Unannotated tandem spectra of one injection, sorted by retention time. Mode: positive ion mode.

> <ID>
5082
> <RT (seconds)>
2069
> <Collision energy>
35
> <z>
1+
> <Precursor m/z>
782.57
|m/z|Height|
|:-:|:-:|
|502.55|999|
|520.43|224|
|599.53|130|
|699.19|195|
|719.60|155|
|722.54|721|
|723.46|830|
|735.98|393|
|745.25|150|
|764.57|285|

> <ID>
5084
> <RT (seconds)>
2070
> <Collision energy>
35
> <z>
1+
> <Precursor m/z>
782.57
|m/z|Height|
|:-:|:-:|
|503.57|583|
|520.93|376|
|625.46|473|
|648.71|454|
|671.42|622|
|703.13|999|
|724.54|615|
|737.27|994|
|763.32|393|
|765.25|568|

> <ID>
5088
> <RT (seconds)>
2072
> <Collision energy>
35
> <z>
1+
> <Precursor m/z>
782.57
|m/z|Height|
|:-:|:-:|
|502.40|943|
|573.38|292|
|599.65|405|
|601.69|398|
|630.86|288|
|704.21|347|
|722.19|343|
|723.25|999|
|741.91|361|
|764.40|370|

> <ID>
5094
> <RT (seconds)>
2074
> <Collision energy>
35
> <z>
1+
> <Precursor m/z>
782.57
|m/z|Height|
|:-:|:-:|
|451.58|161|
|502.37|673|
|520.31|550|
|590.50|145|
|599.59|176|
|695.81|159|
|722.45|999|
|723.47|729|
|736.39|157|
|739.72|162|

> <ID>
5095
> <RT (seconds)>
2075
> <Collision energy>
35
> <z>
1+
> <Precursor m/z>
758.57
|m/z|Height|
|:-:|:-:|
|281.33|920|
|332.88|712|
|479.54|558|
|485.38|349|
|496.40|412|
|521.23|520|
|522.57|539|
|647.72|591|
|679.44|488|
|741.33|999|

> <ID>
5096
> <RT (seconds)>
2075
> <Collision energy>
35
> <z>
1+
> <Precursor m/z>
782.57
|m/z|Height|
|:-:|:-:|
|352.05|780|
|442.96|615|
|499.54|427|
|502.60|566|
|503.23|524|
|580.48|679|
|685.60|999|
|724.02|725|
|724.69|586|
|765.34|863|

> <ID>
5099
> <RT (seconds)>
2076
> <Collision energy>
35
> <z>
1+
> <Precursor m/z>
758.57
|m/z|Height|
|:-:|:-:|
|478.60|335|
|502.71|511|
|503.89|320|
|641.93|358|
|645.44|407|
|646.52|591|
|647.70|517|
|739.48|999|
|740.61|370|
|741.55|489|

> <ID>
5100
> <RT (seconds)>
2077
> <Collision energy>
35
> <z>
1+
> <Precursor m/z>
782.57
|m/z|Height|
|:-:|:-:|
|446.14|163|
|502.56|228|
|520.61|189|
|587.24|178|
|599.46|351|
|689.86|256|
|722.56|999|
|723.52|508|
|736.32|175|
|764.43|286|

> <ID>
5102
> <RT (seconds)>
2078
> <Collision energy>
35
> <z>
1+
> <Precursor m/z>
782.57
|m/z|Height|
|:-:|:-:|
|451.47|442|
|502.50|461|
|503.49|576|
|525.36|387|
|564.80|498|
|583.58|378|
|601.05|356|
|649.70|460|
|724.21|411|
|765.22|999|

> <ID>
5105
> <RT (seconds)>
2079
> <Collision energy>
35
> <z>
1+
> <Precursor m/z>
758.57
|m/z|Height|
|:-:|:-:|
|281.36|478|
|496.29|569|
|501.49|556|
|502.57|849|
|645.65|999|
|646.55|509|
|647.57|496|
|659.44|724|
|739.33|639|
|741.42|536|

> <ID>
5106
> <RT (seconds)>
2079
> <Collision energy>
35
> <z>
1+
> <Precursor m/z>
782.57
|m/z|Height|
|:-:|:-:|
|251.99|227|
|502.51|885|
|520.65|161|
|521.86|205|
|599.59|273|
|642.26|333|
|684.49|257|
|722.13|411|
|723.39|999|
|764.39|393|

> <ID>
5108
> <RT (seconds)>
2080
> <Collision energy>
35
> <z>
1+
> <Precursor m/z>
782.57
|m/z|Height|
|:-:|:-:|
|479.33|337|
|485.40|447|
|486.94|362|
|543.71|371|
|600.43|529|
|643.40|376|
|696.36|475|
|724.51|398|
|736.83|611|
|765.49|999|

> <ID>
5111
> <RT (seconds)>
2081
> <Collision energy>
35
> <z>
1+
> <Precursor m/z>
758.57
|m/z|Height|
|:-:|:-:|
|281.12|478|
|478.51|531|
|496.42|534|
|587.59|456|
|616.40|489|
|647.58|821|
|659.57|572|
|661.81|470|
|739.31|999|
|740.39|696|

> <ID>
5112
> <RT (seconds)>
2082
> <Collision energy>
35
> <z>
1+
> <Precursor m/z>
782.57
|m/z|Height|
|:-:|:-:|
|375.44|332|
|412.09|148|
|446.22|145|
|502.35|973|
|520.51|410|
|639.14|206|
|655.65|171|
|722.72|999|
|723.54|352|
|736.48|188|

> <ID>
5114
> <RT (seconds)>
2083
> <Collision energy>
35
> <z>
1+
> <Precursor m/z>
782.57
|m/z|Height|
|:-:|:-:|
|411.31|543|
|507.55|607|
|521.32|710|
|540.65|704|
|591.61|479|
|600.58|599|
|671.55|908|
|685.52|682|
|736.95|430|
|765.53|999|

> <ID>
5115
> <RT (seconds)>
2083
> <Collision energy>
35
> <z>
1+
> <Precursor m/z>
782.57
|m/z|Height|
|:-:|:-:|
|402.26|431|
|403.30|633|
|503.76|999|
|520.59|511|
|594.42|449|
|668.04|580|
|697.75|469|
|721.34|437|
|761.64|558|
|767.16|480|

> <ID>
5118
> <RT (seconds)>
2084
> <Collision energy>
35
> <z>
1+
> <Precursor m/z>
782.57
|m/z|Height|
|:-:|:-:|
|269.34|280|
|502.34|814|
|520.40|597|
|599.72|495|
|607.70|355|
|664.13|250|
|721.31|288|
|722.34|483|
|723.51|999|
|764.62|842|

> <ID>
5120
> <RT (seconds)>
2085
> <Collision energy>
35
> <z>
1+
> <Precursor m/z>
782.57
|m/z|Height|
|:-:|:-:|
|365.47|524|
|433.43|278|
|437.39|417|
|503.60|312|
|527.24|522|
|579.36|270|
|695.68|357|
|737.39|420|
|765.40|999|
|774.02|326|

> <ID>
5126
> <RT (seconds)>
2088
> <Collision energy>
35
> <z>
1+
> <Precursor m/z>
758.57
|m/z|Height|
|:-:|:-:|
|281.26|344|
|497.52|289|
|502.82|720|
|503.97|278|
|587.31|227|
|619.41|214|
|641.71|292|
|647.65|999|
|661.57|430|
|741.21|453|

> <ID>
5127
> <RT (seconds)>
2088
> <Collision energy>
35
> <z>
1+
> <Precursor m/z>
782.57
|m/z|Height|
|:-:|:-:|
|351.61|426|
|502.89|999|
|526.96|195|
|572.36|206|
|657.07|260|
|671.58|260|
|702.11|281|
|709.83|189|
|724.34|525|
|765.59|450|

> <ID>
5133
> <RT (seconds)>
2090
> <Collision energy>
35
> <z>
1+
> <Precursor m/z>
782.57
|m/z|Height|
|:-:|:-:|
|438.88|272|
|488.98|378|
|502.78|432|
|503.47|495|
|521.55|396|
|667.46|516|
|685.50|706|
|724.57|900|
|736.81|291|
|765.40|999|

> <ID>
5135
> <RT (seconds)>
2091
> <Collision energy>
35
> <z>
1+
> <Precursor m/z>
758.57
|m/z|Height|
|:-:|:-:|
|281.29|580|
|496.49|566|
|502.77|952|
|645.64|707|
|646.56|911|
|647.59|529|
|659.35|525|
|661.97|600|
|739.40|999|
|740.47|736|

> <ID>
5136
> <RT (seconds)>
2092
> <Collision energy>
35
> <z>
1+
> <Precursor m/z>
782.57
|m/z|Height|
|:-:|:-:|
|502.48|490|
|520.37|153|
|585.73|168|
|599.54|311|
|684.74|195|
|696.82|185|
|722.55|610|
|723.61|999|
|754.41|142|
|764.50|322|

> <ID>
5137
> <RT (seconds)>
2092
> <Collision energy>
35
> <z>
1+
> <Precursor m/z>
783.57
|m/z|Height|
|:-:|:-:|
|335.22|283|
|502.42|259|
|503.58|626|
|520.70|276|
|599.51|265|
|600.65|339|
|625.53|321|
|695.23|299|
|724.28|419|
|765.33|999|

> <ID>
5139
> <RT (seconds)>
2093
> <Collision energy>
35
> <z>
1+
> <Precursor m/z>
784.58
|m/z|Height|
|:-:|:-:|
|404.22|552|
|521.08|999|
|522.52|601|
|601.42|481|
|711.13|404|
|738.53|426|
|747.99|587|
|764.48|857|
|766.40|797|
|767.44|710|

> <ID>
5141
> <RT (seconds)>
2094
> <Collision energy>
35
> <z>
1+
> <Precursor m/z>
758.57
|m/z|Height|
|:-:|:-:|
|496.48|616|
|502.74|907|
|645.62|727|
|646.52|999|
|659.56|382|
|710.99|412|
|711.85|427|
|739.33|716|
|740.56|423|
|741.52|932|

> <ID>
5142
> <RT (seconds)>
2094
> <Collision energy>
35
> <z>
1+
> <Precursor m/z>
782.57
|m/z|Height|
|:-:|:-:|
|502.45|463|
|520.45|173|
|598.56|268|
|599.62|502|
|697.19|361|
|722.52|464|
|723.46|999|
|736.68|546|
|743.34|195|
|764.33|285|

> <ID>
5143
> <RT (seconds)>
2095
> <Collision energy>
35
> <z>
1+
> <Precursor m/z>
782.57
|m/z|Height|
|:-:|:-:|
|317.38|195|
|405.46|146|
|503.45|290|
|520.37|142|
|653.23|175|
|671.15|229|
|685.37|354|
|724.58|495|
|764.04|999|
|765.53|257|

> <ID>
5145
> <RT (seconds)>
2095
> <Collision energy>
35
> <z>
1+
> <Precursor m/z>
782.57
|m/z|Height|
|:-:|:-:|
|448.15|261|
|502.45|329|
|504.50|295|
|521.64|265|
|555.21|302|
|611.58|602|
|644.52|336|
|648.31|326|
|672.64|999|
|738.27|459|

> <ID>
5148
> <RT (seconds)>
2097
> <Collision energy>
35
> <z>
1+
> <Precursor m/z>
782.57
|m/z|Height|
|:-:|:-:|
|456.03|175|
|502.56|423|
|520.42|243|
|527.76|162|
|585.73|215|
|599.61|270|
|722.39|295|
|723.42|999|
|754.57|285|
|764.60|151|

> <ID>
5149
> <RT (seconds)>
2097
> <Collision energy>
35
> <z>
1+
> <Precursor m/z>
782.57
|m/z|Height|
|:-:|:-:|
|371.07|255|
|393.43|211|
|502.50|215|
|503.32|237|
|542.46|516|
|642.80|366|
|653.82|249|
|677.12|225|
|711.48|244|
|724.33|999|

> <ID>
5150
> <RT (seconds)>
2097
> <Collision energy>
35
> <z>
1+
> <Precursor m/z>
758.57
|m/z|Height|
|:-:|:-:|
|281.37|202|
|388.30|135|
|502.69|317|
|503.49|167|
|587.67|112|
|647.57|999|
|661.73|183|
|712.64|120|
|723.82|192|
|741.38|257|

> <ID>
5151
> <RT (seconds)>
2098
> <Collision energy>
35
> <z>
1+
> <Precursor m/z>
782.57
|m/z|Height|
|:-:|:-:|
|408.45|258|
|504.29|999|
|520.03|645|
|530.43|251|
|654.79|386|
|660.65|310|
|672.96|444|
|748.27|306|
|764.22|583|
|766.25|372|

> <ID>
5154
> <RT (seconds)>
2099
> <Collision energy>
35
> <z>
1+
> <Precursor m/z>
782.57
|m/z|Height|
|:-:|:-:|
|502.53|366|
|529.03|121|
|599.63|411|
|697.18|211|
|697.99|344|
|710.02|179|
|713.30|153|
|722.36|202|
|723.34|999|
|748.62|322|

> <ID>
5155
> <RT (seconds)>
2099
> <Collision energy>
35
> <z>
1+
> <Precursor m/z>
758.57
|m/z|Height|
|:-:|:-:|
|282.21|273|
|298.69|272|
|496.39|209|
|502.78|956|
|603.79|497|
|647.63|999|
|659.05|434|
|661.51|331|
|713.09|224|
|741.52|428|

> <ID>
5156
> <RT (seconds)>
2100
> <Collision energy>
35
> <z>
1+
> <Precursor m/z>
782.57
|m/z|Height|
|:-:|:-:|
|353.21|573|
|453.75|500|
|502.69|760|
|503.41|579|
|599.38|500|
|671.28|999|
|672.08|623|
|719.88|496|
|723.17|637|
|724.43|797|

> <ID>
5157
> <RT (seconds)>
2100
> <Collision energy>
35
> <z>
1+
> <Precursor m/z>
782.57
|m/z|Height|
|:-:|:-:|
|283.58|326|
|494.03|339|
|502.47|658|
|514.36|249|
|520.34|999|
|529.97|477|
|696.32|291|
|700.01|260|
|718.18|376|
|767.14|364|

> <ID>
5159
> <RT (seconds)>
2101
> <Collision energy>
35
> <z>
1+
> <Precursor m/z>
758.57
|m/z|Height|
|:-:|:-:|
|281.13|457|
|429.06|509|
|496.52|636|
|502.69|425|
|646.65|844|
|659.69|397|
|738.83|692|
|739.45|999|
|740.35|481|
|741.47|498|

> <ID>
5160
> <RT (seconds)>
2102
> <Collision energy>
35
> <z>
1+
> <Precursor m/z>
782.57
|m/z|Height|
|:-:|:-:|
|502.37|437|
|520.57|461|
|585.93|380|
|599.52|498|
|684.47|356|
|722.73|999|
|723.69|974|
|748.55|221|
|763.52|237|
|764.57|241|

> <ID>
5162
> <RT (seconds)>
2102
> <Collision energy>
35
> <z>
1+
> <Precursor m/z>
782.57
|m/z|Height|
|:-:|:-:|
|503.70|914|
|511.44|354|
|528.54|704|
|563.42|346|
|600.82|367|
|671.65|618|
|696.27|501|
|745.31|424|
|759.38|999|
|765.75|357|

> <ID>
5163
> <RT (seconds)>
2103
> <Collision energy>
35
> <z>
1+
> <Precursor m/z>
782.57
|m/z|Height|
|:-:|:-:|
|319.28|460|
|387.36|329|
|502.46|350|
|578.81|375|
|599.50|999|
|686.58|363|
|719.39|544|
|741.63|419|
|766.82|507|
|767.61|600|

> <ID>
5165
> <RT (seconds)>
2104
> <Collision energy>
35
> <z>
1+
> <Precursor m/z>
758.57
|m/z|Height|
|:-:|:-:|
|281.25|753|
|502.95|651|
|573.56|724|
|578.23|572|
|645.50|999|
|646.60|785|
|712.10|682|
|739.29|988|
|740.37|912|
|741.39|713|

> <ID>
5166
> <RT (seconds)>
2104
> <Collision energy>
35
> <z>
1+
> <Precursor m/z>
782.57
|m/z|Height|
|:-:|:-:|
|381.59|224|
|502.65|360|
|520.32|305|
|599.36|250|
|610.27|254|
|696.85|250|
|704.73|169|
|722.29|577|
|723.40|999|
|748.13|157|

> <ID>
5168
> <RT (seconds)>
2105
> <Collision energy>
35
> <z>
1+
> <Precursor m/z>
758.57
|m/z|Height|
|:-:|:-:|
|365.19|238|
|409.30|226|
|478.49|339|
|502.81|367|
|503.80|256|
|603.33|353|
|618.88|355|
|647.64|999|
|674.00|236|
|741.01|289|

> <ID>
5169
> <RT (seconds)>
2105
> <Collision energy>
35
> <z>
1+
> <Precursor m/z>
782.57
|m/z|Height|
|:-:|:-:|
|331.29|611|
|454.32|577|
|520.60|592|
|590.56|573|
|672.84|999|
|686.02|563|
|709.35|652|
|721.34|996|
|738.56|841|
|766.18|556|

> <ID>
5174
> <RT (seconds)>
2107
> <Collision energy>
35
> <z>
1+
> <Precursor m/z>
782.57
|m/z|Height|
|:-:|:-:|
|281.24|373|
|447.70|375|
|461.47|364|
|495.64|299|
|502.41|304|
|503.48|999|
|611.85|342|
|737.78|377|
|760.63|362|
|765.46|850|

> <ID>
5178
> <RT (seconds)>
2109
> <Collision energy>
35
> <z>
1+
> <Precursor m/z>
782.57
|m/z|Height|
|:-:|:-:|
|364.16|536|
|480.30|193|
|500.39|351|
|501.17|310|
|502.31|551|
|520.54|753|
|670.60|194|
|722.39|451|
|723.31|999|
|764.33|424|

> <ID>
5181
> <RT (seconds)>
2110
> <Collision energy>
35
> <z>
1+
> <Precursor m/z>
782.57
|m/z|Height|
|:-:|:-:|
|500.20|414|
|502.20|503|
|504.43|442|
|520.27|713|
|522.56|409|
|642.85|287|
|696.22|422|
|738.07|999|
|766.46|507|
|767.16|287|

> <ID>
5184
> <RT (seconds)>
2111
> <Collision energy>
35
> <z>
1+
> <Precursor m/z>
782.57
|m/z|Height|
|:-:|:-:|
|502.47|275|
|504.03|207|
|526.48|187|
|577.33|149|
|585.92|232|
|599.59|266|
|636.43|303|
|720.72|231|
|722.55|444|
|723.45|999|

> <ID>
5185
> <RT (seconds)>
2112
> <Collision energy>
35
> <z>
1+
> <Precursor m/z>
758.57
|m/z|Height|
|:-:|:-:|
|397.17|157|
|496.38|256|
|499.44|276|
|502.81|427|
|647.54|999|
|661.74|162|
|700.16|372|
|740.25|195|
|741.21|547|
|741.90|238|

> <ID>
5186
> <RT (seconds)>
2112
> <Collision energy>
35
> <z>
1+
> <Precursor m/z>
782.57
|m/z|Height|
|:-:|:-:|
|359.30|617|
|402.66|223|
|452.31|212|
|486.50|257|
|502.54|256|
|503.30|236|
|600.58|304|
|693.63|221|
|723.99|999|
|724.96|234|

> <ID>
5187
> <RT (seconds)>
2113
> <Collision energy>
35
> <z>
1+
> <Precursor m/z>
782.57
|m/z|Height|
|:-:|:-:|
|336.49|451|
|404.08|431|
|415.99|414|
|504.23|617|
|576.67|764|
|599.47|999|
|699.07|435|
|737.82|681|
|766.55|892|
|767.28|535|

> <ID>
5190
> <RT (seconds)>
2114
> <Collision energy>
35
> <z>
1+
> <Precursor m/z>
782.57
|m/z|Height|
|:-:|:-:|
|330.21|149|
|502.44|267|
|520.50|366|
|597.47|121|
|599.68|305|
|696.83|159|
|722.50|774|
|723.52|999|
|746.66|110|
|764.26|289|

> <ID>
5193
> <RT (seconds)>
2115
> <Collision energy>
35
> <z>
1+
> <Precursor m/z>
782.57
|m/z|Height|
|:-:|:-:|
|502.14|999|
|504.51|650|
|522.42|584|
|600.23|616|
|612.92|707|
|615.32|666|
|652.85|493|
|724.06|454|
|725.52|447|
|761.83|704|

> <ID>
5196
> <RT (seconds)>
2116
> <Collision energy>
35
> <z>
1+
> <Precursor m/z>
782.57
|m/z|Height|
|:-:|:-:|
|349.45|346|
|502.59|531|
|520.47|201|
|598.68|185|
|599.39|169|
|684.49|333|
|722.36|755|
|723.39|999|
|728.96|173|
|764.39|763|

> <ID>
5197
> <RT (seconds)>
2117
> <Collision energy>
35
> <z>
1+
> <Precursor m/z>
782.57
|m/z|Height|
|:-:|:-:|
|502.30|388|
|503.63|611|
|521.28|352|
|551.38|344|
|715.29|305|
|723.17|331|
|724.43|999|
|747.02|464|
|763.14|303|
|765.03|466|

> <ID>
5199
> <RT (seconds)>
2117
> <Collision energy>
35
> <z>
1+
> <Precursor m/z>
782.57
|m/z|Height|
|:-:|:-:|
|502.34|719|
|504.35|848|
|521.29|611|
|578.49|739|
|599.65|837|
|672.65|784|
|712.76|426|
|728.27|588|
|752.06|382|
|767.08|999|

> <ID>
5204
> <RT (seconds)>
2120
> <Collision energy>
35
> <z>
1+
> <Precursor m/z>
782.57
|m/z|Height|
|:-:|:-:|
|503.58|414|
|575.62|384|
|609.20|450|
|671.61|858|
|699.04|379|
|724.55|999|
|737.74|534|
|740.59|649|
|763.58|381|
|765.27|876|

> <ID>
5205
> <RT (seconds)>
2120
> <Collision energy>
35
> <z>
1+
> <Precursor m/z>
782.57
|m/z|Height|
|:-:|:-:|
|444.57|999|
|502.43|232|
|503.49|155|
|584.49|310|
|586.92|178|
|599.42|584|
|725.55|250|
|728.80|172|
|739.19|262|
|766.40|234|

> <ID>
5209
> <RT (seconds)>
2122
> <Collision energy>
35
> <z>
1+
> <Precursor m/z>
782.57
|m/z|Height|
|:-:|:-:|
|307.31|395|
|423.34|319|
|425.33|267|
|503.72|346|
|518.97|249|
|521.26|454|
|697.89|344|
|724.60|999|
|754.56|513|
|765.26|601|

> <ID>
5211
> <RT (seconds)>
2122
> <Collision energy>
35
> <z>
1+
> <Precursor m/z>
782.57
|m/z|Height|
|:-:|:-:|
|455.29|298|
|504.88|367|
|518.67|434|
|520.47|624|
|587.85|313|
|599.45|355|
|686.62|401|
|743.16|404|
|748.55|492|
|766.42|999|

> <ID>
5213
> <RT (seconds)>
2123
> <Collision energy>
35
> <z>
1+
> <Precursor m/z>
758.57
|m/z|Height|
|:-:|:-:|
|501.22|642|
|502.94|600|
|645.59|999|
|646.60|641|
|647.60|470|
|659.49|765|
|738.62|642|
|739.65|812|
|740.51|434|
|741.46|487|

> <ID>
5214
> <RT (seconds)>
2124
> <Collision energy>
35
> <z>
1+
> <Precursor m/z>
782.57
|m/z|Height|
|:-:|:-:|
|502.26|281|
|520.13|365|
|598.51|156|
|599.24|222|
|684.01|138|
|721.62|265|
|722.46|553|
|723.40|999|
|736.47|228|
|764.39|512|

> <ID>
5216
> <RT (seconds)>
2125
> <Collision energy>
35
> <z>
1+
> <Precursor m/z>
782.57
|m/z|Height|
|:-:|:-:|
|467.41|433|
|502.37|999|
|503.40|484|
|509.65|391|
|600.42|454|
|671.76|582|
|699.01|561|
|723.56|720|
|737.44|415|
|765.63|574|

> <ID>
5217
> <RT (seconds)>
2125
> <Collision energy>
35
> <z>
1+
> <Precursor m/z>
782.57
|m/z|Height|
|:-:|:-:|
|314.44|494|
|461.27|577|
|468.53|374|
|520.83|398|
|522.70|292|
|599.49|380|
|652.61|383|
|699.41|305|
|725.47|999|
|766.71|409|

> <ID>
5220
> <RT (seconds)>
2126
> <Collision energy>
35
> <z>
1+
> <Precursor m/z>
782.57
|m/z|Height|
|:-:|:-:|
|502.56|608|
|503.46|144|
|520.03|162|
|585.82|125|
|610.22|145|
|659.41|129|
|697.56|125|
|722.56|999|
|723.45|872|
|764.50|185|

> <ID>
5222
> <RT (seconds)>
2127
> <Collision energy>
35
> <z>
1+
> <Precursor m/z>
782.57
|m/z|Height|
|:-:|:-:|
|313.35|190|
|502.98|523|
|503.68|225|
|521.55|221|
|667.48|192|
|684.45|186|
|698.81|328|
|723.65|296|
|724.54|999|
|765.30|252|

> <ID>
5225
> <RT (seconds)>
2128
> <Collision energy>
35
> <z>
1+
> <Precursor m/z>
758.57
|m/z|Height|
|:-:|:-:|
|496.61|841|
|503.15|823|
|645.71|514|
|647.74|839|
|659.44|999|
|711.25|554|
|723.42|677|
|738.38|608|
|739.26|786|
|740.45|604|

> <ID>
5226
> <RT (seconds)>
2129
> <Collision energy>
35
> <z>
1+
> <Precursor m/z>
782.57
|m/z|Height|
|:-:|:-:|
|376.62|119|
|488.44|161|
|500.40|139|
|502.56|867|
|520.52|214|
|599.22|145|
|646.71|100|
|697.51|135|
|722.41|999|
|723.43|902|

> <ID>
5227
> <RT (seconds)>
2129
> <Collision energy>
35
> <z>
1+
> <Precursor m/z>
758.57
|m/z|Height|
|:-:|:-:|
|282.06|294|
|478.51|613|
|479.57|334|
|496.60|999|
|502.67|744|
|504.39|410|
|603.54|344|
|646.73|755|
|647.57|644|
|661.71|773|

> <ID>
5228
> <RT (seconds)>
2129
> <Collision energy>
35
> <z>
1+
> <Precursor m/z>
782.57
|m/z|Height|
|:-:|:-:|
|263.32|278|
|357.16|279|
|397.25|452|
|471.24|344|
|553.25|428|
|685.56|432|
|724.25|999|
|724.93|665|
|763.17|299|
|765.19|577|

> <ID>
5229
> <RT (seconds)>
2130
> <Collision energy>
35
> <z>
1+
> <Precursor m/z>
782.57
|m/z|Height|
|:-:|:-:|
|318.17|553|
|329.90|699|
|409.33|999|
|472.31|796|
|504.41|953|
|599.46|583|
|699.21|621|
|722.77|765|
|738.33|647|
|766.31|859|

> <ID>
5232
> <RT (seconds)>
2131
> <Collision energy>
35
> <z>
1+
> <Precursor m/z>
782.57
|m/z|Height|
|:-:|:-:|
|502.36|488|
|520.42|661|
|599.48|654|
|635.29|169|
|698.25|188|
|719.22|219|
|722.74|508|
|723.59|999|
|758.25|213|
|764.14|290|

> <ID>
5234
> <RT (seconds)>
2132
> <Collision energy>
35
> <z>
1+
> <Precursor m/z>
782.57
|m/z|Height|
|:-:|:-:|
|503.52|637|
|565.47|323|
|593.34|316|
|600.59|333|
|683.56|274|
|698.81|290|
|719.33|304|
|724.34|999|
|748.51|459|
|764.96|749|

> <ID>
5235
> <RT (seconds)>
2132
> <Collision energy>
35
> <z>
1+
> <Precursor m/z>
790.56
|m/z|Height|
|:-:|:-:|
|650.34|150|
|660.05|98|
|678.62|89|
|690.36|48|
|744.01|118|
|747.37|99|
|754.58|180|
|756.51|221|
|761.50|47|
|772.51|999|

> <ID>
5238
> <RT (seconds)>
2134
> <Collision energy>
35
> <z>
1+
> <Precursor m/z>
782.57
|m/z|Height|
|:-:|:-:|
|478.55|106|
|500.19|104|
|502.50|118|
|520.32|545|
|597.75|99|
|696.41|101|
|719.54|72|
|722.43|294|
|723.51|999|
|735.84|81|

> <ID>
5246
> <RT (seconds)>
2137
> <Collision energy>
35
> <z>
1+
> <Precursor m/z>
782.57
|m/z|Height|
|:-:|:-:|
|502.35|708|
|503.41|714|
|520.19|580|
|521.45|590|
|561.64|502|
|569.15|682|
|653.72|520|
|698.18|999|
|724.22|565|
|764.89|574|

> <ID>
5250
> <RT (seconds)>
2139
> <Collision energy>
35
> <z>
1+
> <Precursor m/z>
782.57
|m/z|Height|
|:-:|:-:|
|317.49|73|
|502.47|168|
|585.76|164|
|599.01|170|
|599.63|79|
|606.70|72|
|696.81|85|
|722.54|463|
|723.48|999|
|764.58|201|

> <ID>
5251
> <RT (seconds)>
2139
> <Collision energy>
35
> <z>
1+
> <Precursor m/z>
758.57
|m/z|Height|
|:-:|:-:|
|341.60|295|
|496.32|517|
|502.77|578|
|503.88|336|
|603.51|348|
|605.75|444|
|646.80|800|
|647.77|999|
|661.64|393|
|741.64|729|

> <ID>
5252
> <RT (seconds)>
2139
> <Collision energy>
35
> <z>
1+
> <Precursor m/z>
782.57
|m/z|Height|
|:-:|:-:|
|502.73|583|
|520.26|379|
|524.87|282|
|567.29|590|
|635.45|290|
|643.46|321|
|699.11|999|
|724.03|530|
|724.71|374|
|765.59|639|

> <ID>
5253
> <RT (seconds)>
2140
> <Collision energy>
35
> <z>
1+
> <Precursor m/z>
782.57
|m/z|Height|
|:-:|:-:|
|461.62|750|
|502.76|374|
|503.95|460|
|599.39|442|
|612.41|999|
|686.53|634|
|725.22|823|
|738.19|784|
|766.41|778|
|767.74|489|

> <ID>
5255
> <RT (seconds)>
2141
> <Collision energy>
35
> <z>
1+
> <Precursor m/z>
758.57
|m/z|Height|
|:-:|:-:|
|281.28|999|
|478.55|548|
|502.67|639|
|573.75|476|
|629.35|526|
|645.56|744|
|646.70|838|
|647.67|688|
|738.75|738|
|741.56|738|

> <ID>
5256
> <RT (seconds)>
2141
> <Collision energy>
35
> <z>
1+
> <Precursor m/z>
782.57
|m/z|Height|
|:-:|:-:|
|351.72|82|
|502.63|368|
|520.21|215|
|599.49|469|
|610.23|83|
|694.23|96|
|697.85|90|
|722.46|999|
|723.40|770|
|736.45|357|

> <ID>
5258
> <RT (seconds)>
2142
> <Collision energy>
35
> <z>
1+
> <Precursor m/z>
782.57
|m/z|Height|
|:-:|:-:|
|487.50|329|
|502.65|427|
|509.38|338|
|600.80|347|
|629.27|465|
|698.46|347|
|724.41|999|
|737.18|854|
|755.85|395|
|765.52|565|

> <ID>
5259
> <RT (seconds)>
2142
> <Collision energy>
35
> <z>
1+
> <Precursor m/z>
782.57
|m/z|Height|
|:-:|:-:|
|446.47|707|
|468.46|734|
|503.48|692|
|524.59|756|
|606.88|708|
|630.18|918|
|672.67|867|
|682.18|663|
|684.59|911|
|741.90|999|

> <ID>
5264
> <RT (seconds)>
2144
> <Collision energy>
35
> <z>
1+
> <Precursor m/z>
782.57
|m/z|Height|
|:-:|:-:|
|395.63|188|
|470.88|221|
|503.35|999|
|671.57|354|
|681.47|184|
|685.70|431|
|709.51|203|
|724.49|930|
|737.52|227|
|765.32|504|

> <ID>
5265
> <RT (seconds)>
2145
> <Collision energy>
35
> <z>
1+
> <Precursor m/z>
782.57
|m/z|Height|
|:-:|:-:|
|353.21|269|
|472.41|319|
|502.32|254|
|522.54|390|
|643.60|299|
|679.27|291|
|686.46|308|
|699.52|650|
|738.43|999|
|766.71|445|

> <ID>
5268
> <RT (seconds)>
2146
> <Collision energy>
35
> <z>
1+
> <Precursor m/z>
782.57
|m/z|Height|
|:-:|:-:|
|485.58|181|
|502.46|523|
|520.32|346|
|585.83|177|
|597.49|157|
|598.52|272|
|599.74|220|
|722.25|999|
|723.40|655|
|764.09|227|

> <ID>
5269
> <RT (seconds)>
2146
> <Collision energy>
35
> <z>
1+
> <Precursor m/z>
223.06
|m/z|Height|
|:-:|:-:|
|207.09|999|
|209.01|195|

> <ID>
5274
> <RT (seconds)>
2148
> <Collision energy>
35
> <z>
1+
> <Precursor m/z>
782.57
|m/z|Height|
|:-:|:-:|
|502.28|122|
|504.44|95|
|540.59|88|
|598.45|182|
|599.45|236|
|684.45|157|
|706.68|114|
|722.38|999|
|723.50|692|
|736.24|174|

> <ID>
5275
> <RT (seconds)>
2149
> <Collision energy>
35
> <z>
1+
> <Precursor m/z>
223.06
|m/z|Height|
|:-:|:-:|
|207.06|999|
|209.09|207|

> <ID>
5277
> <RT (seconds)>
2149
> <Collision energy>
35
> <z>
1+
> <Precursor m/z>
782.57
|m/z|Height|
|:-:|:-:|
|503.51|524|
|504.48|479|
|569.37|343|
|600.63|461|
|653.47|999|
|665.54|426|
|671.63|472|
|685.80|429|
|724.65|982|
|737.78|499|

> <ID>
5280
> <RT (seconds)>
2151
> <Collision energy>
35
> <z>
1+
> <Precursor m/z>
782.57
|m/z|Height|
|:-:|:-:|
|443.33|186|
|502.47|684|
|520.41|290|
|584.45|142|
|598.46|237|
|696.55|241|
|715.46|169|
|722.44|999|
|723.44|850|
|764.46|172|

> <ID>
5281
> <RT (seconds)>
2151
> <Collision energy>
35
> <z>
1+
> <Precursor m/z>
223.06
|m/z|Height|
|:-:|:-:|
|207.07|999|
|209.01|203|

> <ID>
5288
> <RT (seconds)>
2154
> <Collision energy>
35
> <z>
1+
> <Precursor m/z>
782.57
|m/z|Height|
|:-:|:-:|
|331.45|240|
|503.57|999|
|520.23|261|
|671.60|197|
|695.66|210|
|723.60|349|
|724.59|414|
|737.61|282|
|741.53|254|
|765.45|241|

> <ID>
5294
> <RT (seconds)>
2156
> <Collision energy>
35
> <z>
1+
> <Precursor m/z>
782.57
|m/z|Height|
|:-:|:-:|
|347.69|172|
|502.27|122|
|503.21|193|
|519.16|158|
|600.59|324|
|671.67|143|
|724.56|999|
|753.20|139|
|761.90|207|
|765.04|307|

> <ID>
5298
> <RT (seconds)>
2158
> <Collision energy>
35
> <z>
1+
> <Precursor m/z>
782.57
|m/z|Height|
|:-:|:-:|
|473.15|132|
|502.35|561|
|520.35|192|
|598.11|173|
|598.89|152|
|599.68|269|
|670.85|227|
|697.13|305|
|722.35|999|
|723.41|894|

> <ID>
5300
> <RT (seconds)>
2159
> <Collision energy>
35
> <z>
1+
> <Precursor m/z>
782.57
|m/z|Height|
|:-:|:-:|
|293.21|301|
|502.52|999|
|503.55|976|
|557.75|324|
|599.52|313|
|671.63|702|
|685.69|304|
|709.15|349|
|724.54|312|
|737.28|776|

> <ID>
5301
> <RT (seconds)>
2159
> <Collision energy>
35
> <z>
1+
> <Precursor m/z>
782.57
|m/z|Height|
|:-:|:-:|
|319.99|369|
|353.15|457|
|504.59|999|
|509.60|454|
|515.16|369|
|522.46|879|
|599.43|586|
|610.37|366|
|697.46|385|
|699.16|687|

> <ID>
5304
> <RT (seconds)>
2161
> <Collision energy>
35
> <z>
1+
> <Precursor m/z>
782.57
|m/z|Height|
|:-:|:-:|
|478.12|108|
|502.50|514|
|520.35|328|
|597.77|94|
|598.58|158|
|599.76|104|
|684.70|194|
|722.34|999|
|723.50|948|
|736.41|184|

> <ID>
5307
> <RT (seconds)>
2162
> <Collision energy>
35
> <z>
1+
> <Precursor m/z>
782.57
|m/z|Height|
|:-:|:-:|
|317.50|362|
|461.38|618|
|502.35|515|
|503.58|360|
|527.42|409|
|671.61|311|
|699.43|367|
|724.52|999|
|725.49|341|
|760.51|487|

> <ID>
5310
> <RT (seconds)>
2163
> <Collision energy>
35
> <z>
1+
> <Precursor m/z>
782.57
|m/z|Height|
|:-:|:-:|
|359.86|124|
|502.42|123|
|520.42|238|
|597.55|126|
|598.40|101|
|620.00|108|
|670.47|126|
|722.31|999|
|723.54|535|
|740.64|102|

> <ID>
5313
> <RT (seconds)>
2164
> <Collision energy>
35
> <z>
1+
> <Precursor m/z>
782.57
|m/z|Height|
|:-:|:-:|
|471.23|506|
|502.44|483|
|503.69|241|
|529.25|229|
|586.85|284|
|671.51|363|
|695.67|315|
|723.97|638|
|724.75|340|
|765.46|999|

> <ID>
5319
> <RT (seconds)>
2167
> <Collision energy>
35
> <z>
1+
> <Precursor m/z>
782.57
|m/z|Height|
|:-:|:-:|
|440.39|472|
|503.45|767|
|521.57|495|
|600.44|881|
|611.84|440|
|629.64|482|
|667.26|707|
|724.46|999|
|740.60|411|
|765.54|811|

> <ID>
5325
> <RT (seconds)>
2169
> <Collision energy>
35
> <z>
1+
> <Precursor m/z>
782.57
|m/z|Height|
|:-:|:-:|
|502.74|546|
|503.57|365|
|521.60|305|
|572.58|243|
|600.55|391|
|611.64|320|
|642.16|286|
|724.44|999|
|737.36|279|
|765.45|351|

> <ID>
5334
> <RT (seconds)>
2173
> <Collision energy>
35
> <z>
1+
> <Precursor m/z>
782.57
|m/z|Height|
|:-:|:-:|
|400.45|150|
|502.62|574|
|520.54|251|
|598.76|159|
|599.58|402|
|684.47|596|
|705.21|172|
|722.52|920|
|723.42|999|
|736.72|423|

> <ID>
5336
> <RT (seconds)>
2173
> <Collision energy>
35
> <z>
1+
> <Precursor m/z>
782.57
|m/z|Height|
|:-:|:-:|
|333.52|161|
|403.30|223|
|471.54|280|
|502.39|372|
|505.42|160|
|671.43|628|
|724.31|999|
|738.42|181|
|741.02|281|
|743.13|277|

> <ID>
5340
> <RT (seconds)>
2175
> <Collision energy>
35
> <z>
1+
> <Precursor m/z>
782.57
|m/z|Height|
|:-:|:-:|
|502.37|814|
|520.52|493|
|599.61|209|
|682.91|346|
|692.90|181|
|722.05|351|
|722.65|764|
|723.56|999|
|764.47|175|
|771.91|213|

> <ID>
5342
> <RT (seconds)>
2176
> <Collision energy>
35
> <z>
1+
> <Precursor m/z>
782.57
|m/z|Height|
|:-:|:-:|
|335.48|395|
|502.67|999|
|503.65|372|
|569.59|295|
|600.66|564|
|643.35|329|
|680.46|302|
|703.27|304|
|724.59|779|
|737.48|337|

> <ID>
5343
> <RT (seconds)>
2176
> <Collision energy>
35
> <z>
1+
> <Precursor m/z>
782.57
|m/z|Height|
|:-:|:-:|
|502.37|588|
|504.36|602|
|520.37|680|
|522.62|469|
|543.79|693|
|592.43|664|
|632.63|655|
|696.49|460|
|738.24|999|
|766.55|642|

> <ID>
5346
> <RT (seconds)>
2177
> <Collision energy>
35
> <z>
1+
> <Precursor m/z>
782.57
|m/z|Height|
|:-:|:-:|
|326.00|69|
|502.39|689|
|520.51|416|
|598.61|107|
|599.77|158|
|697.26|101|
|721.66|89|
|722.43|999|
|723.44|814|
|764.24|98|

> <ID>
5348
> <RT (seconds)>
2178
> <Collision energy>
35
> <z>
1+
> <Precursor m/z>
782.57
|m/z|Height|
|:-:|:-:|
|502.40|403|
|593.26|671|
|600.43|543|
|653.21|464|
|655.15|627|
|671.74|330|
|723.34|999|
|724.50|847|
|729.44|306|
|763.39|416|

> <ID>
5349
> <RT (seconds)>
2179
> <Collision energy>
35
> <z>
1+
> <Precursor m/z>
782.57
|m/z|Height|
|:-:|:-:|
|461.19|386|
|502.34|470|
|504.48|464|
|522.40|613|
|548.05|353|
|599.61|999|
|672.78|383|
|738.41|574|
|739.88|498|
|761.13|492|

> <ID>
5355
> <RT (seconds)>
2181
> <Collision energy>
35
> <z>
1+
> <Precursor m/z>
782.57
|m/z|Height|
|:-:|:-:|
|445.62|475|
|502.42|999|
|504.52|687|
|520.75|457|
|599.38|530|
|668.80|500|
|672.31|885|
|725.22|466|
|738.81|514|
|764.43|601|

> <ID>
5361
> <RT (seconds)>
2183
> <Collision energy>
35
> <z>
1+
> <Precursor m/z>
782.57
|m/z|Height|
|:-:|:-:|
|461.37|359|
|488.39|359|
|599.51|999|
|600.59|427|
|686.63|493|
|698.92|417|
|724.75|666|
|749.40|620|
|762.06|404|
|766.38|444|

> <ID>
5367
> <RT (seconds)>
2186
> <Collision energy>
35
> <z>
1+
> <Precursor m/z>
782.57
|m/z|Height|
|:-:|:-:|
|448.14|636|
|461.46|999|
|462.07|531|
|504.21|584|
|522.52|992|
|599.49|581|
|724.72|409|
|726.00|565|
|738.72|422|
|766.65|975|

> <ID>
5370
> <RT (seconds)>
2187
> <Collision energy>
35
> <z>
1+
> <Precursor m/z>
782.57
|m/z|Height|
|:-:|:-:|
|502.49|225|
|520.39|161|
|583.51|79|
|598.49|145|
|599.44|152|
|722.39|999|
|723.57|861|
|736.41|42|
|758.91|45|
|764.67|43|

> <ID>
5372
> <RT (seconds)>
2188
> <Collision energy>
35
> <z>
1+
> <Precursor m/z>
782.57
|m/z|Height|
|:-:|:-:|
|447.25|488|
|449.61|593|
|471.49|480|
|503.32|678|
|520.28|509|
|667.15|451|
|671.87|682|
|723.77|813|
|724.53|725|
|765.48|999|

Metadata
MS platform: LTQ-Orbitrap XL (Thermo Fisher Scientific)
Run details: a blank or control run
Study: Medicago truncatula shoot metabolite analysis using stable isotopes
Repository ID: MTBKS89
